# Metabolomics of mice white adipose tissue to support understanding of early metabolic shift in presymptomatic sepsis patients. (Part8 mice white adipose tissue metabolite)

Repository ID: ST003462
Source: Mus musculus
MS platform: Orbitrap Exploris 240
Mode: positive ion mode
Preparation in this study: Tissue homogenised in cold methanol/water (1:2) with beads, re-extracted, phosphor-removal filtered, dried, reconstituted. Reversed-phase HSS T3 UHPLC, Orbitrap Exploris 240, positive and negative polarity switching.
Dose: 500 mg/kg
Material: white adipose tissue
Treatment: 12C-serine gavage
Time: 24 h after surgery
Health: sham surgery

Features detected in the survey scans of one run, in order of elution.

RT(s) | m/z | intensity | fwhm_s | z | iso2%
427 | 229.107 | 1.2e5 | 3 | - | -
427 | 228.232 | 1.1e5 | 7 | - | -
427 | 253.142 | 8.8e4 | 17 | - | -
427 | 117.055 | 7.3e4 | 9 | - | -
428 | 280.238 | 5.9e5 | 3 | - | -
428 | 184.133 | 2.9e5 | 3 | - | -
428 | 847.667 | 1.4e5 | 4 | 2 | -
428 | 130.963 | 1.2e5 | 33 | - | -
428 | 123.092 | 7.4e4 | 15 | - | -
428 | 335.134 | 5.9e5 | 3 | - | -
428 | 229.143 | 5.2e5 | 4 | - | -
428 | 301.162 | 3.5e5 | 3 | - | -
428 | 269.136 | 3.0e5 | 4 | - | -
428 | 277.141 | 2.5e5 | 3 | - | -
428 | 128.107 | 2.5e5 | 4 | - | -
428 | 97.065 | 1.5e5 | 33 | - | -
428 | 219.099 | 1.3e5 | 5 | - | -
428 | 136.022 | 1.2e5 | 35 | - | -
428 | 149.096 | 1.2e5 | 12 | - | -
429 | 168.138 | 5.3e5 | 5 | - | -
429 | 137.096 | 2.5e5 | 8 | - | -
429 | 119.085 | 1.5e5 | 5 | - | -
429 | 187.133 | 1.3e5 | 5 | - | -
429 | 128.071 | 9.8e4 | 20 | - | -
429 | 287.148 | 8.5e4 | 18 | - | -
429 | 86.096 | 8.2e4 | 17 | - | -
429 | 255.232 | 7.3e4 | 15 | - | -
429 | 146.118 | 7.1e4 | 10 | - | -
430 | 169.122 | 6.0e5 | 5 | - | -
430 | 81.070 | 4.0e5 | 5 | - | -
430 | 113.096 | 2.5e5 | 6 | - | -
430 | 186.149 | 2.3e5 | 5 | - | -
430 | 304.175 | 1.4e5 | 34 | - | -
430 | 130.086 | 1.4e5 | 34 | - | -
430 | 98.096 | 1.1e5 | 5 | - | -
430 | 120.102 | 1.1e5 | 33 | - | -
430 | 102.128 | 1.0e5 | 33 | - | -
430 | 205.988 | 9.9e4 | 21 | - | -
430 | 90.091 | 9.0e4 | 30 | - | -
430 | 267.925 | 8.7e4 | 13 | - | -
430 | 226.951 | 8.7e4 | 17 | - | -
430 | 283.263 | 7.7e4 | 15 | - | -
430 | 71.049 | 6.7e4 | 12 | - | -
430 | 599.380 | 5.8e5 | 3 | 2 | -
430 | 321.131 | 3.7e5 | 3 | - | -
430 | 163.075 | 2.6e5 | 4 | - | -
430 | 181.122 | 1.5e5 | 18 | - | -
430 | 196.170 | 1.3e5 | 33 | - | -
430 | 141.102 | 1.2e5 | 34 | - | -
430 | 205.086 | 8.7e4 | 5 | - | -
431 | 313.310 | 7.7e4 | 13 | - | -
431 | 139.075 | 7.6e4 | 5 | - | -
432 | 621.393 | 5.2e5 | 3 | 2 | -
432 | 228.149 | 4.2e5 | 2 | - | -
432 | 239.126 | 1.3e5 | 11 | - | -
432 | 99.080 | 1.1e5 | 12 | - | -
432 | 308.900 | 1.0e5 | 33 | - | -
432 | 474.328 | 9.2e4 | 3 | - | -
432 | 213.111 | 8.1e4 | 4 | - | -
432 | 115.037 | 7.8e4 | 3 | - | -
432 | 643.406 | 4.7e5 | 3 | 2 | -
432 | 117.091 | 3.6e5 | 6 | - | -
432 | 434.275 | 3.0e5 | 3 | - | -
432 | 175.133 | 1.8e5 | 5 | - | -
432 | 121.101 | 1.3e5 | 17 | - | -
432 | 236.072 | 9.6e4 | 5 | - | -
432 | 203.081 | 7.7e4 | 3 | - | -
433 | 207.159 | 3.8e5 | 5 | - | -
433 | 233.115 | 3.5e5 | 3 | - | -
433 | 139.112 | 1.4e5 | 5 | - | -
433 | 233.175 | 1.0e5 | 5 | - | -
434 | 131.107 | 1.8e5 | 4 | - | -
434 | 101.096 | 9.2e4 | 20 | - | -
434 | 121.050 | 5.5e5 | 3 | - | -
434 | 101.060 | 4.5e5 | 5 | - | -
434 | 235.154 | 2.2e5 | 5 | - | -
434 | 687.934 | 1.7e5 | 4 | - | -
434 | 197.117 | 1.4e5 | 15 | - | -
434 | 257.137 | 1.2e5 | 5 | - | -
434 | 295.211 | 1.1e5 | 3 | - | -
434 | 295.152 | 9.5e4 | 4 | - | -
434 | 209.154 | 9.4e4 | 5 | - | -
435 | 717.454 | 1.8e5 | 3 | - | -
436 | 336.165 | 5.0e5 | 3 | - | -
436 | 167.055 | 5.0e5 | 3 | - | -
436 | 836.749 | 2.5e5 | 4 | - | -
436 | 753.526 | 2.2e5 | 3 | - | -
436 | 793.082 | 1.9e5 | 3 | - | -
436 | 322.915 | 1.4e5 | 31 | - | -
436 | 93.070 | 6.2e5 | 3 | - | -
436 | 179.961 | 6.1e5 | 3 | - | -
436 | 149.045 | 4.0e5 | 3 | - | -
436 | 837.028 | 3.9e5 | 3 | - | -
436 | 836.918 | 3.7e5 | 3 | - | -
436 | 133.065 | 3.2e5 | 3 | - | -
436 | 836.973 | 3.1e5 | 3 | - | -
436 | 168.138 | 3.0e5 | 3 | - | -
436 | 792.717 | 2.6e5 | 5 | - | -
436 | 142.123 | 2.5e5 | 3 | - | -
436 | 793.133 | 2.4e5 | 4 | - | -
436 | 193.122 | 2.3e5 | 3 | - | -
436 | 75.044 | 1.7e5 | 15 | - | -
437 | 227.022 | 6.3e5 | 3 | - | -
437 | 171.102 | 6.1e5 | 3 | - | -
437 | 203.128 | 6.0e5 | 3 | - | -
437 | 189.112 | 5.4e5 | 5 | - | -
437 | 202.144 | 4.9e5 | 3 | - | -
437 | 753.328 | 2.6e5 | 3 | - | -
437 | 183.138 | 2.5e5 | 3 | - | -
437 | 885.971 | 2.2e5 | 3 | - | -
437 | 165.127 | 2.0e5 | 3 | - | -
438 | 814.222 | 5.1e5 | 3 | - | -
438 | 753.477 | 3.6e5 | 5 | - | -
438 | 793.293 | 3.0e5 | 5 | - | -
438 | 836.809 | 2.4e5 | 4 | - | -
438 | 301.041 | 3.6e5 | 5 | - | -
439 | 173.117 | 4.3e5 | 7 | - | -
439 | 814.087 | 3.9e5 | 5 | - | -
439 | 837.364 | 3.7e5 | 5 | - | -
439 | 154.123 | 3.1e5 | 4 | - | -
439 | 775.484 | 2.5e5 | 5 | - | -
440 | 195.099 | 5.9e5 | 5 | - | -
440 | 383.264 | 4.6e5 | 5 | - | -
440 | 751.663 | 3.5e5 | 4 | - | -
440 | 100.076 | 1.7e5 | 39 | - | -
440 | 87.080 | 1.8e5 | 31 | - | -
440 | 264.873 | 1.8e5 | 39 | - | -
442 | 222.056 | 4.6e5 | 3 | - | -
442 | 283.030 | 5.6e5 | 3 | - | -
442 | 186.149 | 5.5e5 | 5 | - | -
442 | 87.044 | 2.3e5 | 6 | - | -
442 | 91.054 | 2.0e5 | 4 | - | -
443 | 227.212 | 5.0e5 | 3 | - | -
443 | 133.086 | 3.0e5 | 3 | - | -
444 | 165.127 | 5.5e5 | 3 | - | -
444 | 334.178 | 4.7e5 | 3 | - | -
444 | 341.244 | 4.6e5 | 3 | - | -
444 | 85.065 | 3.8e5 | 3 | - | -
444 | 265.035 | 5.5e5 | 3 | - | -
444 | 113.096 | 4.9e5 | 4 | - | -
444 | 165.091 | 3.7e5 | 7 | - | -
445 | 187.133 | 2.9e5 | 3 | - | -
446 | 136.022 | 2.5e5 | 5 | - | -
446 | 273.133 | 6.3e5 | 3 | - | -
447 | 247.154 | 3.6e5 | 3 | - | -
448 | 301.041 | 5.7e5 | 3 | - | -
448 | 341.034 | 5.3e5 | 3 | - | -
448 | 315.057 | 3.5e5 | 5 | - | -
448 | 331.209 | 3.2e5 | 4 | - | -
448 | 297.046 | 1.9e5 | 12 | - | -
448 | 219.047 | 4.2e5 | 3 | - | -
449 | 255.157 | 4.9e5 | 3 | - | -
449 | 155.143 | 4.6e5 | 3 | - | -
449 | 215.164 | 1.9e5 | 3 | - | -
452 | 293.196 | 5.2e5 | 4 | - | -
452 | 101.060 | 2.9e5 | 32 | - | -
452 | 215.128 | 2.5e5 | 3 | - | -
452 | 101.096 | 1.9e5 | 12 | - | -
452 | 88.022 | 3.4e5 | 3 | - | -
452 | 100.076 | 2.3e5 | 15 | - | -
453 | 230.175 | 4.1e5 | 3 | - | -
453 | 283.030 | 2.1e5 | 7 | - | -
453 | 223.169 | 2.0e5 | 11 | - | -
454 | 141.000 | 5.8e5 | 3 | - | -
454 | 104.963 | 2.5e5 | 61 | - | -
455 | 109.065 | 6.0e5 | 3 | - | -
455 | 640.390 | 4.7e5 | 3 | - | -
455 | 215.164 | 2.2e5 | 7 | - | -
456 | 684.417 | 4.5e5 | 3 | - | -
456 | 728.443 | 3.5e5 | 3 | - | -
456 | 179.143 | 2.7e5 | 13 | - | -
456 | 836.063 | 2.0e5 | 3 | - | -
456 | 247.130 | 5.6e5 | 3 | - | -
456 | 196.170 | 1.6e5 | 10 | - | -
457 | 417.265 | 4.8e5 | 3 | - | -
457 | 238.178 | 4.3e5 | 3 | - | -
457 | 99.044 | 3.3e5 | 7 | - | -
457 | 225.110 | 3.2e5 | 3 | - | -
457 | 217.143 | 3.0e5 | 5 | - | -
457 | 439.278 | 6.2e5 | 3 | - | -
457 | 125.096 | 1.6e5 | 6 | - | -
459 | 571.357 | 5.3e5 | 3 | - | -
459 | 193.120 | 3.5e5 | 6 | - | -
459 | 593.370 | 3.4e5 | 3 | - | -
459 | 226.141 | 1.5e5 | 5 | - | -
459 | 205.122 | 5.7e5 | 3 | - | -
459 | 201.149 | 2.9e5 | 7 | - | -
459 | 311.183 | 2.5e5 | 6 | - | -
459 | 251.200 | 1.8e5 | 6 | - | -
459 | 278.888 | 1.4e5 | 5 | - | -
460 | 241.141 | 6.3e5 | 4 | - | -
460 | 187.133 | 4.8e5 | 4 | - | -
460 | 314.850 | 3.1e5 | 112 | - | -
460 | 137.096 | 3.0e5 | 5 | - | -
460 | 209.115 | 2.7e5 | 3 | - | -
460 | 240.196 | 2.5e5 | 5 | - | -
460 | 173.117 | 2.3e5 | 8 | - | -
460 | 353.266 | 1.7e5 | 8 | - | -
460 | 283.263 | 1.4e5 | 4 | - | -
461 | 261.110 | 3.4e5 | 3 | - | -
461 | 256.191 | 2.5e5 | 4 | - | -
461 | 389.251 | 2.3e5 | 3 | - | -
461 | 115.075 | 1.6e5 | 5 | - | -
461 | 185.154 | 1.5e5 | 3 | - | -
461 | 239.128 | 3.3e5 | 3 | - | -
461 | 357.049 | 3.1e5 | 5 | - | -
461 | 436.254 | 2.6e5 | 3 | - | -
461 | 271.190 | 2.4e5 | 7 | - | -
461 | 211.133 | 2.3e5 | 35 | - | -
461 | 365.303 | 1.9e5 | 3 | - | -
461 | 167.091 | 1.6e5 | 7 | - | -
461 | 117.091 | 1.6e5 | 3 | - | -
461 | 73.084 | 1.3e5 | 3 | - | -
462 | 381.298 | 2.0e5 | 9 | - | -
462 | 237.148 | 1.7e5 | 7 | - | -
462 | 308.900 | 1.7e5 | 9 | - | -
463 | 235.169 | 3.4e5 | 9 | - | -
463 | 249.185 | 2.9e5 | 4 | - | -
463 | 273.110 | 2.4e5 | 5 | - | -
463 | 194.116 | 1.8e5 | 11 | - | -
463 | 200.165 | 5.3e5 | 3 | - | -
463 | 267.195 | 4.7e5 | 3 | - | -
463 | 258.206 | 4.0e5 | 3 | - | -
463 | 221.117 | 3.6e5 | 5 | - | -
463 | 85.065 | 1.7e5 | 7 | - | -
464 | 297.046 | 5.3e5 | 3 | - | -
464 | 300.061 | 5.2e5 | 2 | - | -
464 | 313.077 | 4.6e5 | 3 | - | -
464 | 192.138 | 4.4e5 | 3 | - | -
465 | 199.180 | 4.5e5 | 4 | - | -
465 | 304.175 | 4.2e5 | 5 | - | -
465 | 129.091 | 2.8e5 | 4 | - | -
465 | 246.222 | 4.2e5 | 3 | - | -
465 | 304.894 | 3.8e5 | 89 | - | -
465 | 133.101 | 3.6e5 | 3 | - | -
465 | 97.101 | 3.6e5 | 5 | - | -
465 | 210.185 | 3.6e5 | 3 | - | -
465 | 151.148 | 3.4e5 | 3 | - | -
465 | 135.117 | 2.9e5 | 4 | - | -
465 | 121.101 | 2.6e5 | 14 | - | -
465 | 169.086 | 1.8e5 | 12 | - | -
466 | 127.112 | 3.6e5 | 3 | - | -
466 | 123.080 | 2.7e5 | 28 | - | -
466 | 115.075 | 2.6e5 | 5 | - | -
466 | 139.112 | 2.6e5 | 14 | - | -
467 | 255.158 | 6.3e5 | 6 | - | -
467 | 658.287 | 3.6e5 | 3 | - | -
467 | 90.977 | 3.6e5 | 98 | - | -
467 | 123.117 | 2.1e5 | 39 | - | -
467 | 241.178 | 5.7e5 | 3 | - | -
467 | 217.143 | 2.7e5 | 6 | - | -
467 | 255.196 | 2.0e5 | 3 | - | -
468 | 195.138 | 3.9e5 | 8 | - | -
468 | 617.356 | 2.8e5 | 3 | - | -
469 | 191.164 | 6.1e5 | 3 | - | -
469 | 219.138 | 4.6e5 | 4 | - | -
469 | 289.141 | 3.2e5 | 7 | - | -
469 | 269.174 | 2.2e5 | 24 | - | -
469 | 241.038 | 4.9e5 | 3 | - | -
469 | 226.042 | 4.6e5 | 3 | - | -
469 | 203.086 | 3.6e5 | 14 | - | -
469 | 257.115 | 2.0e5 | 3 | - | -
469 | 179.064 | 1.9e5 | 16 | - | -
469 | 203.081 | 1.8e5 | 5 | - | -
469 | 229.143 | 1.5e5 | 3 | - | -
470 | 215.164 | 5.8e5 | 5 | - | -
470 | 240.196 | 5.7e5 | 2 | - | -
470 | 201.149 | 3.4e5 | 3 | - | -
470 | 183.138 | 2.9e5 | 16 | - | -
470 | 179.107 | 1.4e5 | 4 | - | -
471 | 308.170 | 5.0e5 | 4 | - | -
471 | 241.141 | 4.9e5 | 3 | - | -
471 | 100.076 | 3.4e5 | 9 | - | -
471 | 99.044 | 2.3e5 | 7 | - | -
471 | 81.070 | 5.5e5 | 4 | - | -
471 | 237.147 | 4.3e5 | 6 | - | -
471 | 137.132 | 3.3e5 | 3 | - | -
471 | 281.174 | 2.1e5 | 8 | - | -
471 | 173.078 | 1.8e5 | 28 | - | -
471 | 136.022 | 1.5e5 | 57 | - | -
472 | 317.243 | 6.4e5 | 3 | - | -
472 | 102.091 | 3.2e5 | 8 | - | -
473 | 254.994 | 5.6e5 | 3 | - | -
473 | 176.989 | 5.1e5 | 3 | - | -
473 | 358.050 | 2.1e5 | 3 | - | -
473 | 325.199 | 1.6e5 | 5 | - | -
473 | 193.122 | 1.4e5 | 8 | - | -
473 | 350.987 | 5.6e5 | 3 | - | -
473 | 348.990 | 5.6e5 | 3 | - | -
473 | 98.984 | 5.4e5 | 3 | - | -
473 | 268.238 | 2.1e5 | 3 | - | -
473 | 137.096 | 1.1e5 | 15 | - | -
473 | 298.877 | 1.1e5 | 8 | - | -
474 | 392.228 | 5.4e5 | 3 | - | -
474 | 244.206 | 4.4e5 | 3 | - | -
474 | 207.174 | 2.0e5 | 16 | - | -
474 | 172.153 | 1.4e5 | 56 | - | -
475 | 197.154 | 3.6e5 | 17 | - | -
475 | 236.907 | 3.0e5 | 91 | - | -
475 | 357.049 | 2.3e5 | 6 | - | -
475 | 253.143 | 1.9e5 | 6 | - | -
475 | 222.112 | 1.9e5 | 60 | - | -
475 | 173.117 | 1.5e5 | 57 | - | -
475 | 125.096 | 1.2e5 | 13 | - | -
475 | 308.186 | 3.7e5 | 3 | - | -
475 | 275.222 | 2.0e5 | 59 | - | -
475 | 179.143 | 2.0e5 | 7 | - | -
475 | 223.117 | 1.9e5 | 56 | - | -
475 | 155.143 | 1.6e5 | 3 | - | -
476 | 247.130 | 3.3e5 | 3 | - | -
476 | 242.175 | 3.0e5 | 3 | - | -
476 | 210.185 | 2.9e5 | 3 | - | -
476 | 266.139 | 2.1e5 | 3 | - | -
476 | 141.102 | 1.8e5 | 59 | - | -
476 | 169.086 | 1.6e5 | 56 | - | -
476 | 181.159 | 1.5e5 | 7 | - | -
476 | 282.883 | 1.0e5 | 5 | - | -
477 | 242.211 | 5.2e5 | 4 | - | -
477 | 286.201 | 1.9e5 | 5 | - | -
477 | 90.091 | 1.3e5 | 8 | - | -
477 | 269.247 | 1.1e5 | 10 | - | -
477 | 111.080 | 9.8e4 | 5 | - | -
477 | 413.266 | 9.9e4 | 4 | - | -
478 | 396.274 | 3.6e5 | 3 | - | -
478 | 203.128 | 2.5e5 | 30 | - | -
478 | 311.185 | 2.3e5 | 3 | - | -
478 | 163.075 | 1.9e5 | 9 | - | -
478 | 71.086 | 1.6e5 | 30 | - | -
478 | 161.132 | 1.2e5 | 5 | - | -
478 | 146.081 | 1.2e5 | 7 | - | -
478 | 279.195 | 1.1e5 | 4 | - | -
479 | 97.101 | 5.8e5 | 3 | - | -
479 | 309.204 | 5.1e5 | 5 | - | -
479 | 277.179 | 3.3e5 | 5 | - | -
479 | 205.159 | 2.7e5 | 5 | - | -
479 | 248.222 | 1.9e5 | 3 | - | -
479 | 179.107 | 1.8e5 | 14 | - | -
479 | 313.143 | 1.5e5 | 52 | - | -
479 | 221.117 | 1.4e5 | 3 | - | -
479 | 163.148 | 1.1e5 | 4 | - | -
479 | 427.317 | 3.3e5 | 3 | - | -
479 | 187.148 | 3.1e5 | 4 | - | -
479 | 297.046 | 2.1e5 | 10 | - | -
479 | 213.185 | 1.9e5 | 16 | - | -
479 | 246.862 | 8.6e4 | 3 | - | -
480 | 340.348 | 2.9e5 | 19 | - | -
480 | 240.196 | 1.9e5 | 3 | - | -
480 | 133.086 | 1.5e5 | 53 | - | -
480 | 376.297 | 5.6e5 | 19 | - | -
480 | 285.206 | 3.0e5 | 7 | - | -
480 | 213.149 | 2.9e5 | 50 | - | -
480 | 267.195 | 2.8e5 | 16 | - | -
480 | 223.169 | 2.7e5 | 22 | - | -
480 | 307.188 | 2.7e5 | 4 | - | -
480 | 339.214 | 2.5e5 | 4 | - | -
480 | 372.244 | 2.2e5 | 60 | - | -
480 | 277.201 | 2.1e5 | 3 | - | -
480 | 139.112 | 1.7e5 | 17 | - | -
480 | 116.107 | 1.5e5 | 56 | - | -
480 | 128.071 | 1.1e5 | 17 | - | -
480 | 120.102 | 1.0e5 | 18 | - | -
480 | 332.251 | 8.5e4 | 9 | - | -
481 | 295.190 | 5.8e5 | 3 | - | -
481 | 490.265 | 4.4e5 | 3 | - | -
481 | 318.281 | 3.9e5 | 3 | - | -
481 | 297.242 | 2.5e5 | 5 | - | -
481 | 279.232 | 2.0e5 | 5 | - | -
481 | 241.143 | 1.9e5 | 7 | - | -
481 | 183.174 | 1.8e5 | 32 | - | -
481 | 115.075 | 1.3e5 | 45 | - | -
481 | 281.211 | 1.2e5 | 3 | - | -
481 | 425.363 | 1.1e5 | 8 | - | -
481 | 368.425 | 8.9e4 | 8 | - | -
481 | 495.223 | 8.8e4 | 5 | - | -
482 | 446.238 | 3.2e5 | 3 | - | -
482 | 313.077 | 3.0e5 | 7 | - | -
482 | 137.132 | 1.2e5 | 5 | - | -
482 | 281.051 | 9.9e4 | 5 | - | -
482 | 190.077 | 8.8e4 | 8 | - | -
482 | 198.185 | 4.9e5 | 3 | - | -
482 | 500.379 | 3.9e5 | 5 | 1 | -
482 | 341.305 | 2.8e5 | 12 | - | -
482 | 444.807 | 1.2e5 | 45 | - | -
482 | 99.044 | 1.1e5 | 14 | - | -
482 | 99.080 | 1.1e5 | 14 | - | -
482 | 364.834 | 9.9e4 | 7 | - | -
483 | 359.316 | 4.9e5 | 12 | - | -
483 | 203.081 | 1.1e5 | 30 | - | -
483 | 280.105 | 9.4e4 | 6 | - | -
484 | 227.201 | 6.3e5 | 4 | - | -
484 | 384.275 | 3.6e5 | 5 | - | -
484 | 210.185 | 2.6e5 | 3 | - | -
484 | 217.107 | 2.2e5 | 7 | - | -
484 | 194.116 | 2.2e5 | 59 | - | -
484 | 258.206 | 1.3e5 | 6 | - | -
484 | 282.883 | 1.3e5 | 18 | - | -
484 | 355.070 | 1.1e5 | 4 | - | -
484 | 228.232 | 1.1e5 | 6 | - | -
484 | 299.258 | 1.0e5 | 12 | - | -
484 | 177.164 | 8.7e4 | 6 | - | -
